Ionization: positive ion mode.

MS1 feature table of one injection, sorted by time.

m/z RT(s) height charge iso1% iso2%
520.484 833 1.0e1 - - -
114.010 833 9.9e0 - - -
480.455 833 1.0e1 - - -
101.963 833 8.1e0 - - -
182.962 834 5.5e1 - - -
141.955 834 3.6e1 - - -
243.877 834 3.2e1 - - -
138.973 834 1.5e1 - - -
790.582 834 8.1e0 - - -
297.232 835 8.1e0 - - -
130.966 835 8.1e0 - - -
341.259 836 1.3e1 - - -
630.580 836 1.0e1 - - -
142.988 836 2.3e1 - - -
241.885 836 2.0e1 - - -
245.874 837 2.6e1 - - -
582.576 837 1.3e1 - - -
608.587 837 1.2e1 - - -
385.284 837 1.1e1 - - -
580.565 837 9.1e0 - - -
117.959 838 1.2e1 - - -
125.972 839 1.2e1 - - -
548.507 839 1.0e1 - - -
182.963 839 4.9e1 - - -
157.084 839 2.1e1 - - -
524.508 839 1.4e1 - - -
143.956 840 6.3e1 - - -
243.882 840 4.6e1 - - -
440.430 840 1.3e1 - - -
546.487 840 1.0e1 - - -
137.960 841 1.6e1 - - -
313.900 841 1.2e1 - - -
111.518 842 5.3e1 - - -
117.956 842 9.7e0 - - -
468.445 842 1.2e1 - - -
590.565 842 1.1e1 - - -
183.961 842 1.1e1 - - -
114.016 843 1.3e1 - - -
125.964 843 9.1e0 - - -
440.410 844 1.3e1 - - -
143.959 844 6.5e1 - - -
140.991 844 4.5e1 - - -
113.965 844 1.8e1 - - -
485.107 845 5.6e1 1 51 35
140.994 845 4.5e1 - - -
480.451 845 1.3e1 - - -
101.069 845 2.3e1 - - -
157.085 845 1.9e1 - - -
165.991 845 1.5e1 - - -
560.498 845 9.1e0 - - -
183.965 845 9.1e0 - - -
507.464 845 8.1e0 - - -
568.580 845 7.9e0 - - -
510.508 845 7.8e0 - - -
445.125 846 1.2e1 - - -
604.564 846 1.0e1 - - -
752.540 846 8.1e0 - - -
145.953 846 3.1e1 - - -
112.514 847 3.6e1 - - -
110.017 847 2.0e1 - - -
144.984 847 1.6e1 - - -
141.980 848 5.4e1 - - -
100.010 848 2.2e1 - - -
562.528 848 1.3e1 - - -
622.627 848 1.2e1 - - -
490.429 849 1.6e1 - - -
508.474 849 9.1e0 - - -
286.898 849 8.2e0 - - -
487.347 849 2.0e1 - - -
574.519 849 1.3e1 - - -
142.989 850 1.9e1 - - -
494.465 850 1.5e1 - - -
100.956 850 1.2e1 - - -
546.506 850 9.1e0 - - -
442.428 850 7.9e0 - - -
510.493 851 1.5e1 - - -
538.518 851 1.3e1 - - -
440.423 851 1.2e1 - - -
101.962 851 1.0e1 - - -
715.182 851 8.1e0 - - -
145.953 851 3.0e1 - - -
534.499 851 1.7e1 - - -
438.389 851 1.4e1 - - -
335.145 852 1.0e1 - - -
223.988 852 3.7e1 - - -
241.885 852 2.6e1 - - -
117.956 852 1.7e1 - - -
656.580 852 8.1e0 - - -
201.979 852 8.1e0 - - -
241.880 853 2.6e1 - - -
506.455 853 1.5e1 - - -
518.462 853 1.3e1 - - -
548.504 853 1.7e1 - - -
578.571 853 1.6e1 - - -
619.419 853 1.4e1 - - -
158.953 853 1.0e1 - - -
153.948 853 7.8e0 - - -
552.544 854 1.8e1 - - -
662.642 854 1.2e1 - - -
114.014 854 8.1e0 - - -
644.604 854 1.8e1 - - -
620.606 854 1.7e1 - - -
355.269 854 1.4e1 - - -
443.323 855 1.5e1 - - -
568.570 855 1.5e1 - - -
508.473 855 1.4e1 - - -
243.880 855 4.2e1 - - -
145.957 855 2.7e1 - - -
650.662 855 1.3e1 - - -
270.093 856 2.6e1 - - -
492.447 856 1.9e1 - - -
526.512 856 1.2e1 - - -
502.421 856 7.8e0 - - -
115.965 856 2.9e1 - - -
142.989 856 2.4e1 - - -
138.970 856 1.5e1 - - -
454.437 856 1.3e1 - - -
256.903 856 1.2e1 - - -
144.982 856 1.2e1 - - -
648.626 857 1.8e1 - - -
271.095 857 1.6e1 - - -
607.607 857 1.4e1 - - -
286.895 857 1.0e1 - - -
295.886 857 8.1e0 - - -
539.179 857 4.1e1 - - -
113.013 857 3.6e1 - - -
478.433 857 2.1e1 - - -
494.460 857 2.1e1 - - -
534.492 857 1.4e1 - - -
312.248 857 1.0e1 - - -
535.486 857 8.1e0 - - -
111.519 858 5.3e1 - - -
480.436 858 2.0e1 - - -
617.573 858 8.2e0 - - -
480.448 858 2.0e1 - - -
183.962 858 1.3e1 - - -
443.330 859 2.4e1 - - -
590.547 859 2.3e1 - - -
466.266 860 4.0e1 - - -
245.880 860 2.1e1 - - -
630.587 860 1.5e1 - - -
633.598 860 1.0e1 - - -
522.483 860 1.0e1 - - -
580.563 860 2.0e1 - - -
101.506 860 1.3e1 - - -
633.395 860 8.1e0 - - -
448.250 861 3.8e1 - - -
538.525 861 1.6e1 - - -
524.503 861 1.4e1 - - -
440.423 861 1.1e1 - - -
113.961 861 1.9e1 - - -
548.510 862 1.7e1 - - -
483.271 862 1.5e1 - - -
656.616 862 8.1e0 - - -
141.979 862 4.8e1 - - -
115.962 862 2.5e1 - - -
634.608 862 1.9e1 - - -
452.421 862 1.7e1 - - -
618.597 862 1.5e1 - - -
752.474 862 8.3e0 - - -
506.456 863 2.2e1 - - -
604.571 863 2.0e1 - - -
158.967 863 1.8e1 - - -
576.531 863 1.6e1 - - -
619.581 863 1.0e1 - - -
114.010 863 9.2e0 - - -
101.009 864 1.4e1 - - -
138.971 864 2.0e1 - - -
592.570 864 1.9e1 - - -
480.452 864 1.7e1 - - -
614.569 864 1.2e1 - - -
125.965 864 7.9e0 - - -
606.588 865 2.4e1 - - -
604.560 865 2.2e1 - - -
608.605 865 2.0e1 - - -
620.600 865 1.8e1 - - -
311.253 865 5.5e1 - - -
270.092 865 3.3e1 - - -
520.469 865 1.8e1 - - -
454.423 865 1.7e1 - - -
110.016 865 1.6e1 - - -
128.950 865 9.1e0 - - -
158.959 866 1.9e1 - - -
624.639 866 1.7e1 - - -
141.982 866 4.4e1 - - -
672.630 866 1.4e1 - - -
576.543 866 1.4e1 - - -
558.494 866 1.1e1 - - -
539.185 867 5.0e1 - - -
518.474 867 2.0e1 - - -
603.534 867 8.9e0 - - -
140.993 867 5.3e1 - - -
567.556 867 1.5e1 - - -
581.576 867 1.4e1 - - -
496.482 867 1.1e1 - - -
243.881 868 5.3e1 - - -
778.538 868 3.2e1 - - -
552.542 868 3.0e1 - - -
606.578 868 2.8e1 - - -
290.601 868 1.5e1 - - -
